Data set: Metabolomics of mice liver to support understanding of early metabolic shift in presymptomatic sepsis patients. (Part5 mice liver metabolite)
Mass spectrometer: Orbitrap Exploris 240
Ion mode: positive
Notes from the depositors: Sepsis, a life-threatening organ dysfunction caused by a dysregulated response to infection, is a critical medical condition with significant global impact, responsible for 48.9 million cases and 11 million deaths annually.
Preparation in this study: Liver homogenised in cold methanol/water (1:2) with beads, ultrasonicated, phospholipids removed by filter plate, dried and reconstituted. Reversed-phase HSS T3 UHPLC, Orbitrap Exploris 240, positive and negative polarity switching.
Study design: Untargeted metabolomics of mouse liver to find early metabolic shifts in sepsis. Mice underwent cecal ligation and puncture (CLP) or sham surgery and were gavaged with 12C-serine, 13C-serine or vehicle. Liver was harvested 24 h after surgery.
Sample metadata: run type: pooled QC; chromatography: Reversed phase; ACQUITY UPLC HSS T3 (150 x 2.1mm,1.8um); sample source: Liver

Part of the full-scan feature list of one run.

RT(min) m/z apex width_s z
6.96 934.761 3.9e5 3 -
6.96 227.175 3.3e5 5 -
6.96 615.965 2.7e5 3 -
6.96 683.024 2.2e5 3 -
6.96 542.320 1.8e5 3 -
6.96 771.417 1.7e5 5 -
6.97 180.102 8.5e5 3 -
6.97 933.406 8.3e5 3 -
6.97 615.363 7.5e5 3 -
6.97 933.288 7.1e5 2 -
6.97 615.564 6.9e5 3 -
6.97 615.163 5.4e5 3 -
6.97 615.765 4.5e5 3 -
6.97 780.428 2.7e5 7 -
6.97 115.075 2.6e5 11 -
6.97 374.229 2.3e5 5 -
6.97 317.125 1.9e5 5 -
6.97 933.111 1.8e5 3 -
6.98 346.234 7.4e5 3 -
6.98 415.292 6.6e5 3 -
6.98 933.465 6.0e5 3 -
6.98 933.231 6.0e5 3 -
6.98 440.266 5.7e5 3 -
6.98 639.848 5.4e5 3 -
6.98 933.523 5.3e5 4 -
6.98 933.349 5.2e5 5 -
6.98 933.582 5.0e5 3 -
6.98 435.240 4.8e5 3 -
6.98 497.790 4.6e5 3 -
6.98 933.642 3.6e5 3 -
6.98 842.777 3.5e5 3 -
6.98 843.115 2.3e5 3 3
6.98 933.764 2.1e5 4 -
6.98 437.274 2.1e5 3 -
6.99 350.208 7.0e5 3 -
6.99 401.262 6.8e5 3 -
6.99 831.427 4.3e5 3 -
6.99 197.117 4.0e5 3 -
6.99 372.190 3.6e5 3 -
6.99 632.336 3.5e5 5 -
6.99 237.110 2.8e5 3 -
6.99 215.128 2.1e5 3 -
6.99 632.084 2.0e5 3 -
6.99 281.196 1.2e5 3 -
7.00 708.874 1.4e6 3 -
7.00 708.946 1.4e6 3 -
7.00 827.268 1.4e6 3 -
7.00 708.803 1.4e6 3 -
7.00 763.710 1.3e6 3 -
7.00 709.018 1.3e6 3 -
7.00 763.096 1.3e6 3 -
7.00 902.202 1.3e6 3 -
7.00 709.089 1.2e6 3 -
7.00 320.207 1.2e6 3 -
7.00 537.838 1.2e6 3 2
7.00 901.748 1.1e6 3 -
7.00 618.888 1.0e6 3 2
7.00 826.603 1.0e6 3 -
7.00 823.796 9.2e5 3 3
7.00 708.732 8.8e5 3 -
7.00 366.237 8.6e5 3 -
7.00 763.786 7.6e5 3 -
7.00 902.292 7.4e5 3 -
7.00 767.393 7.0e5 3 -
7.00 902.383 6.3e5 3 -
7.00 828.600 6.2e5 4 -
7.00 704.406 5.9e5 2 2
7.00 828.766 5.2e5 3 -
7.00 708.660 5.2e5 3 2
7.00 828.684 4.9e5 3 -
7.00 767.551 4.6e5 3 -
7.00 763.021 4.6e5 3 -
7.00 765.094 4.0e5 3 -
7.00 765.017 3.9e5 3 -
7.00 767.320 3.5e5 3 -
7.00 765.325 3.4e5 3 -
7.00 213.160 3.0e5 5 -
7.00 828.516 3.0e5 4 3
7.00 580.344 2.6e5 3 -
7.00 661.683 2.3e5 4 -
7.00 661.883 1.8e5 4 -
7.01 423.275 7.5e5 3 -
7.01 417.250 6.6e5 3 -
7.01 299.110 6.5e5 3 -
7.01 831.262 5.7e5 2 -
7.01 772.457 5.4e5 3 -
7.01 767.474 4.6e5 3 -
7.01 557.283 4.4e5 3 2
7.01 831.177 4.3e5 3 3
7.01 902.473 3.8e5 3 -
7.01 826.519 3.6e5 4 -
7.01 765.250 3.2e5 3 -
7.01 767.090 2.9e5 3 -
7.01 797.165 1.7e5 3 -
7.01 90.977 1.2e5 7 -
7.02 783.435 1.3e6 3 1
7.02 627.551 1.0e6 3 -
7.02 626.949 9.4e5 3 1
7.02 522.792 7.4e5 3 -
7.02 227.212 6.5e5 3 -
7.02 627.751 5.4e5 3 -
7.02 390.740 5.0e5 3 -
7.02 783.806 4.0e5 3 -
7.02 677.873 3.3e5 3 -
7.02 802.811 3.0e5 3 -
7.02 789.428 2.6e5 6 -
7.02 801.413 2.2e5 3 -
7.02 830.433 1.5e5 4 -
7.04 847.451 1.4e6 3 3
7.04 509.074 5.1e5 3 -
7.04 756.450 4.9e5 3 2
7.04 762.415 4.6e5 3 3
7.04 508.873 4.4e5 3 -
7.04 747.422 3.2e5 3 -
7.04 522.625 3.1e5 3 3
7.04 641.336 3.0e5 3 -
7.04 523.127 3.0e5 3 -
7.04 747.221 2.5e5 3 -
7.04 797.417 2.4e5 4 -
7.04 855.442 1.9e5 4 -
7.04 752.417 1.9e5 3 3
7.04 800.413 1.8e5 3 -
7.05 630.154 1.4e6 3 -
7.05 529.330 1.2e6 3 2
7.05 786.939 1.2e6 3 2
7.05 630.354 1.0e6 4 -
7.05 629.752 9.6e5 3 1
7.05 445.288 7.6e5 3 2
7.05 299.140 7.3e5 3 -
7.05 630.555 4.3e5 3 -
7.05 525.128 4.0e5 3 3
7.05 486.771 3.3e5 3 -
7.05 793.422 2.7e5 3 -
7.05 778.431 2.7e5 3 -
7.05 673.379 2.2e5 3 -
7.05 848.698 1.5e5 3 -
7.05 116.107 1.4e5 4 -
7.05 264.873 1.2e5 5 -
7.06 203.121 8.4e5 3 -
7.06 593.088 4.2e5 3 -
7.06 524.961 3.6e5 3 3
7.06 213.110 3.2e5 3 -
7.06 141.091 2.4e5 6 -
7.06 552.301 2.2e5 3 -
7.06 378.239 2.2e5 5 -
7.06 441.308 1.7e5 3 -
7.07 467.302 7.8e5 3 2
7.07 512.345 6.6e5 3 -
7.07 582.335 5.4e5 3 -
7.07 676.881 3.8e5 3 2
7.07 697.917 3.8e5 3 -
7.07 165.091 1.5e5 5 -
7.08 311.143 1.3e6 3 -
7.08 398.209 8.4e5 4 -
7.08 449.276 5.1e5 4 -
7.08 709.029 4.1e5 3 -
7.08 325.222 2.8e5 5 -
7.08 676.630 2.6e5 3 2
7.08 820.430 2.1e5 7 -
7.08 111.092 1.6e5 79 -
7.08 782.109 1.6e5 3 -
7.09 840.497 1.4e6 3 -
7.09 633.232 1.4e6 3 -
7.09 616.388 1.3e6 3 3
7.09 658.792 1.3e6 3 -
7.09 840.245 1.2e6 3 2
7.09 846.066 1.1e6 5 -
7.09 489.315 9.8e5 3 -
7.09 846.166 9.8e5 4 -
7.09 506.830 9.3e5 3 2
7.09 770.336 9.2e5 3 -
7.09 770.701 9.1e5 3 1
7.09 672.598 8.5e5 3 -
7.09 672.400 8.5e5 3 -
7.09 839.996 7.7e5 3 1
7.09 769.060 7.3e5 3 -
7.09 769.334 7.3e5 3 -
7.09 769.244 6.9e5 4 -
7.09 672.799 6.9e5 3 -
7.09 768.970 6.5e5 2 -
7.09 756.420 6.1e5 3 2
7.09 769.152 6.1e5 4 -
7.09 74.096 5.7e5 114 -
7.09 845.868 5.4e5 3 -
7.09 672.197 5.1e5 3 -
7.09 705.309 4.8e5 4 -
7.09 771.065 4.7e5 3 -
7.09 705.056 4.1e5 4 -
7.09 836.216 4.1e5 3 -
7.09 769.607 4.0e5 3 -
7.09 827.983 3.9e5 3 -
7.09 768.878 3.6e5 4 -
7.09 939.852 3.5e5 3 -
7.09 846.465 3.5e5 5 -
7.09 708.140 3.4e5 3 -
7.09 867.464 3.1e5 3 -
7.09 847.968 3.1e5 3 -
7.09 775.419 2.5e5 3 -
7.10 770.517 1.2e6 3 -
7.10 611.250 1.1e6 3 -
7.10 770.610 1.0e6 3 -
7.10 770.427 1.0e6 4 -
7.10 847.369 8.9e5 3 -
7.10 770.791 8.7e5 3 -
7.10 870.268 8.3e5 3 -
7.10 706.393 7.8e5 3 1
7.10 845.965 7.7e5 3 -
7.10 770.244 7.4e5 3 -
7.10 847.470 7.4e5 3 -
7.10 847.269 7.0e5 3 -
7.10 870.468 6.9e5 3 -
7.10 847.570 6.7e5 3 -
7.10 845.765 5.3e5 3 2
7.10 769.427 5.2e5 4 -
7.10 706.309 5.2e5 3 -
7.10 706.226 5.2e5 3 3
7.10 870.669 5.1e5 4 -
7.10 770.974 4.8e5 3 -
7.10 725.389 4.8e5 3 -
7.10 870.067 4.4e5 3 -
7.10 772.423 4.4e5 4 -
7.10 621.060 4.3e5 3 3
7.10 769.518 4.2e5 3 -
7.10 770.883 4.2e5 3 -
7.10 654.731 4.2e5 3 3
7.10 705.141 4.1e5 3 -
7.10 823.937 4.0e5 3 -
7.10 825.991 3.9e5 2 -
7.10 823.686 3.8e5 2 -
7.10 847.667 3.8e5 4 -
7.10 86.096 3.6e5 7 -
7.10 706.143 3.6e5 3 3
7.10 772.515 3.4e5 3 -
7.10 725.221 2.6e5 3 -
7.10 669.174 2.6e5 3 -
7.10 471.258 2.5e5 3 -
7.10 705.474 2.4e5 3 -
7.10 660.993 2.2e5 3 -
7.10 786.418 2.1e5 5 -
7.10 706.726 2.0e5 3 -
7.10 830.456 1.9e5 3 -
7.10 694.889 1.9e5 3 -
7.10 664.333 1.6e5 3 -
7.11 511.328 7.2e5 3 -
7.11 88.021 7.2e5 3 -
7.11 285.131 4.9e5 3 -
7.11 772.607 4.2e5 3 -
7.11 684.383 4.0e5 3 -
7.11 706.642 3.2e5 3 -
7.11 784.941 3.2e5 7 -
7.11 684.131 3.2e5 3 -
7.11 719.051 3.0e5 4 3
7.11 185.117 2.6e5 9 -
7.11 490.266 2.3e5 3 -
7.11 760.001 2.2e5 3 -
7.11 769.699 2.0e5 3 -
7.11 163.977 1.9e5 130 -
7.11 101.060 1.5e5 11 -
7.12 753.412 1.2e6 3 2
7.12 566.299 9.3e5 3 -
7.12 758.107 9.3e5 4 3
7.12 698.908 6.6e5 3 -
7.12 466.274 3.2e5 3 -
7.12 832.813 3.2e5 3 -
7.12 650.093 3.0e5 3 -
7.12 670.380 2.9e5 3 -
7.12 764.400 2.6e5 4 -
7.12 125.096 1.7e5 7 -
7.13 718.095 1.5e6 4 -
7.13 758.276 1.4e6 3 -
7.13 861.312 1.4e6 3 -
7.13 860.910 1.1e6 3 -
7.13 861.512 1.0e6 3 -
7.13 593.329 8.8e5 3 -
7.13 717.427 8.6e5 3 -
7.13 758.610 8.0e5 3 -
7.13 533.341 7.7e5 3 -
7.13 821.459 7.6e5 3 -
7.13 860.710 7.3e5 3 -
7.13 615.224 7.0e5 3 -
7.13 615.511 7.0e5 3 -
7.13 615.368 6.9e5 3 -
7.13 720.097 6.4e5 3 -
7.13 909.727 6.1e5 3 -
7.13 729.600 5.7e5 3 -
7.13 719.930 5.5e5 3 3
7.13 146.117 5.3e5 7 -
7.13 909.928 5.0e5 3 -
7.13 335.134 4.5e5 3 -
7.13 280.238 4.2e5 3 -
7.13 729.765 3.8e5 3 -
7.13 88.076 3.3e5 177 -
7.13 757.943 2.8e5 3 -
7.15 555.355 7.1e5 3 -
7.15 219.138 5.9e5 3 -
7.15 301.162 4.9e5 3 -
7.15 797.121 4.8e5 4 -
7.15 229.143 4.8e5 3 -
7.15 821.206 4.7e5 3 -
7.15 373.090 2.7e5 3 -
7.16 229.227 8.5e5 3 -
7.16 844.081 7.9e5 5 -
7.16 764.744 7.8e5 4 -
7.16 688.471 6.9e5 3 -
7.16 688.371 6.7e5 3 -
7.16 688.271 4.9e5 3 -
7.16 752.965 3.4e5 3 -
7.16 753.183 2.3e5 4 -
7.16 844.581 2.0e5 3 -
7.16 116.986 1.5e5 68 -
7.17 750.295 1.3e6 4 3
7.17 675.567 1.3e6 3 -
7.17 675.367 1.1e6 4 2
7.17 675.667 1.0e6 4 -
7.17 716.722 9.9e5 3 -
7.17 675.467 9.5e5 4 -
7.17 844.207 9.0e5 3 -
7.17 764.856 8.1e5 3 -
7.17 764.634 7.0e5 4 3
7.17 675.267 7.0e5 3 2
7.17 844.331 6.6e5 3 -
7.17 843.955 6.4e5 3 2
7.17 688.573 5.8e5 3 -
7.17 577.367 5.4e5 3 -
7.17 750.184 5.4e5 3 -
7.17 806.059 4.9e5 3 2
7.17 614.152 4.8e5 3 -
7.17 107.085 3.7e5 7 -
7.17 321.131 3.7e5 3 -
7.17 843.830 3.6e5 3 -
7.17 860.210 3.5e5 3 -
7.17 764.519 3.3e5 3 -
7.17 676.970 3.3e5 3 -
7.17 223.130 3.2e5 5 -
7.17 860.464 3.0e5 5 -
7.17 677.765 2.9e5 3 -
7.17 702.715 2.3e5 3 -
7.17 173.117 2.2e5 6 -
7.17 698.146 2.1e5 3 -
7.18 750.742 8.8e5 4 -
7.18 716.833 8.0e5 3 -
7.18 576.210 7.8e5 3 -
7.18 688.889 6.9e5 3 -
7.18 716.611 6.4e5 3 3
7.18 378.239 5.9e5 3 -
7.18 806.186 5.7e5 3 2
7.18 227.175 5.2e5 3 -
7.18 806.436 5.0e5 3 -
7.18 395.227 5.0e5 3 -
7.18 599.381 4.7e5 3 -
7.18 777.420 4.6e5 10 -
7.18 865.475 4.4e5 3 3
7.18 765.192 3.9e5 3 -
7.18 699.780 3.9e5 3 -
7.18 717.056 3.8e5 3 -
7.18 645.149 3.6e5 3 -
7.18 697.897 2.7e5 4 -
7.18 169.122 2.5e5 13 -
7.18 236.907 1.5e5 7 -
7.19 811.468 1.2e6 3 -
7.19 696.391 1.0e6 3 2
7.19 959.953 9.9e5 3 -
7.19 685.969 9.2e5 3 -
7.19 733.062 8.2e5 3 -
7.19 958.950 8.2e5 3 -
7.19 811.300 7.8e5 3 3
7.19 811.802 7.7e5 3 -
7.19 685.253 7.6e5 3 -
7.19 756.415 6.7e5 2 3
7.19 806.313 6.7e5 4 -
7.19 733.173 6.4e5 3 -
7.19 733.285 6.3e5 3 -
7.19 695.688 5.5e5 3 -
7.19 733.396 4.7e5 3 -
7.19 824.568 4.6e5 2 -
7.19 808.447 4.3e5 3 2
7.19 782.787 4.1e5 3 -
7.19 884.238 4.1e5 3 -
7.19 973.558 4.0e5 3 -
7.19 824.444 3.9e5 8 -
7.19 695.831 3.9e5 3 -
7.19 699.881 3.9e5 3 -
7.19 973.760 3.8e5 3 -
7.19 659.757 3.7e5 3 -
7.19 782.619 3.6e5 4 3
7.19 777.308 3.5e5 3 -
7.19 686.113 3.3e5 3 -
7.19 660.057 2.7e5 3 -
7.20 840.227 1.4e6 3 2
7.20 672.584 1.3e6 3 -
7.20 672.784 1.2e6 3 -
7.20 672.183 7.4e5 3 1
7.20 789.985 6.6e5 3 -
7.20 711.089 5.8e5 3 -
7.20 672.985 5.6e5 3 -
7.20 790.095 5.2e5 4 -
7.20 789.875 5.1e5 4 -
7.20 698.413 5.0e5 4 3
7.20 659.857 4.4e5 3 -
7.20 842.971 4.2e5 3 2
